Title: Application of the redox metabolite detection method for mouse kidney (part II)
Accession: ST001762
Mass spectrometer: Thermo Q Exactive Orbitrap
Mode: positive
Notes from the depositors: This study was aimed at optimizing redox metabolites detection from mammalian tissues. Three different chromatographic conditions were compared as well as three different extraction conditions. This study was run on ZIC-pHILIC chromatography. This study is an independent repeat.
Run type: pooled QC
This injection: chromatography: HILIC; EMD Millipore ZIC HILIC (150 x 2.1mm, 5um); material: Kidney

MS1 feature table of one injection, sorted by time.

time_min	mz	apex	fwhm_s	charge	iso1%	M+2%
19.79	837.728	3.9e4	13	-	-	-
19.79	910.720	3.8e4	21	-	-	-
19.81	252.928	2.9e5	43	-	-	-
19.81	738.812	1.7e5	30	-	-	-
19.81	581.838	1.2e5	27	-	-	-
19.81	769.812	1.2e5	16	-	-	-
19.81	727.821	1.1e5	25	-	-	-
19.81	551.812	9.5e4	34	-	-	-
19.81	601.847	9.4e4	28	-	-	-
19.81	583.810	6.3e4	30	-	-	-
19.81	256.059	6.0e4	33	-	-	-
19.81	771.783	5.6e4	28	-	-	-
19.81	553.813	5.1e4	33	-	-	-
19.81	600.811	4.6e4	31	-	-	-
19.81	684.792	4.1e4	43	-	-	-
19.81	443.838	4.1e4	10	-	-	-
19.81	156.138	3.4e4	49	-	-	-
19.81	959.755	3.4e4	12	-	-	-
19.84	698.766	9.7e4	34	-	-	-
19.84	275.913	7.2e4	43	-	-	-
19.84	162.953	4.2e4	54	-	-	-
19.84	825.755	3.5e4	19	-	-	-
19.86	530.829	3.3e5	37	-	-	-
19.86	378.879	1.5e5	43	-	-	-
19.86	665.820	1.1e5	27	-	-	-
19.86	906.776	1.0e5	27	-	-	-
19.86	531.816	9.1e4	31	-	-	-
19.86	791.793	8.5e4	27	-	-	-
19.86	341.885	7.6e4	37	-	-	-
19.86	539.847	6.8e4	28	-	-	-
19.86	435.855	6.5e4	33	-	-	-
19.86	466.841	6.2e4	33	-	-	-
19.86	497.855	5.0e4	34	-	-	-
19.86	637.778	4.8e4	33	-	-	-
19.86	528.855	4.6e4	25	-	-	-
19.86	319.903	4.5e4	42	-	-	-
19.86	562.817	4.2e4	19	-	-	-
19.86	763.751	3.4e4	33	-	-	-
19.89	726.786	4.0e4	16	-	-	-
19.91	118.068	3.5e4	28	-	-	-
19.91	164.930	3.5e4	16	-	-	-
19.96	758.722	5.0e4	45	-	-	-
19.96	736.741	4.8e4	48	-	-	-
20.01	224.881	4.4e4	12	-	-	-
20.01	201.160	4.0e4	9	-	-	-
20.01	234.134	3.7e4	18	-	-	-
20.04	568.784	1.4e5	13	-	-	-
20.04	502.813	1.3e5	13	-	-	-
20.04	542.857	7.8e4	15	-	-	-
20.04	630.783	7.4e4	16	-	-	-
20.04	480.857	6.7e4	13	-	-	-
20.04	608.776	5.8e4	10	-	-	-
20.04	714.766	5.5e4	15	-	-	-
20.04	648.821	4.8e4	9	-	-	-
20.04	608.801	4.8e4	13	-	-	-
20.04	674.747	4.6e4	13	-	-	-
20.04	586.821	4.5e4	12	-	-	-
20.04	670.803	4.5e4	9	-	-	-
20.04	820.727	4.0e4	21	-	-	-
20.04	366.868	4.0e4	13	-	-	-
20.04	450.851	3.5e4	9	-	-	-
20.06	356.856	4.2e5	13	-	-	-
20.06	396.848	3.4e5	12	-	-	-
20.06	462.820	2.6e5	12	-	-	-
20.06	562.767	6.3e4	10	-	-	-
20.06	224.912	5.6e4	13	-	-	-
20.06	668.734	5.3e4	10	-	-	-
20.06	496.794	4.9e4	12	-	-	-
20.06	692.783	4.3e4	13	-	-	-
20.06	494.813	3.6e4	12	-	-	-
20.09	334.874	2.3e5	13	-	-	-
20.09	418.856	1.0e5	15	-	-	-
20.09	440.838	1.0e5	13	-	-	-
20.09	390.831	9.0e4	13	-	-	-
20.09	268.902	8.8e4	13	-	-	-
20.09	524.821	8.1e4	10	-	-	-
20.09	502.838	6.5e4	12	-	-	-
20.09	584.759	6.5e4	10	-	-	-
20.09	396.874	5.7e4	16	-	-	-
20.09	328.881	5.0e4	12	-	-	-
20.09	564.839	4.9e4	7	-	-	-
20.09	646.756	4.5e4	7	-	-	-
20.11	324.859	9.2e4	15	-	-	-
20.11	312.892	9.1e4	16	-	-	-
20.11	296.926	6.8e4	18	-	-	-
20.11	540.794	5.3e4	6	-	-	-
20.11	186.918	4.8e4	12	-	-	-
20.11	292.882	4.6e4	12	-	-	-
20.11	388.849	3.7e4	15	-	-	-
20.11	302.902	3.4e4	9	-	-	-
20.14	372.830	2.7e5	13	-	-	-
20.14	412.822	1.9e5	12	-	-	-
20.14	478.794	1.4e5	10	-	-	-
20.14	456.813	6.5e4	12	-	-	-
20.14	500.869	6.1e4	19	-	-	-
20.14	518.787	6.0e4	10	-	-	-
20.14	430.823	5.8e4	12	-	-	-
20.14	308.856	5.5e4	14	-	-	-
20.14	496.831	4.3e4	9	-	-	-
20.14	518.812	3.9e4	12	-	-	-
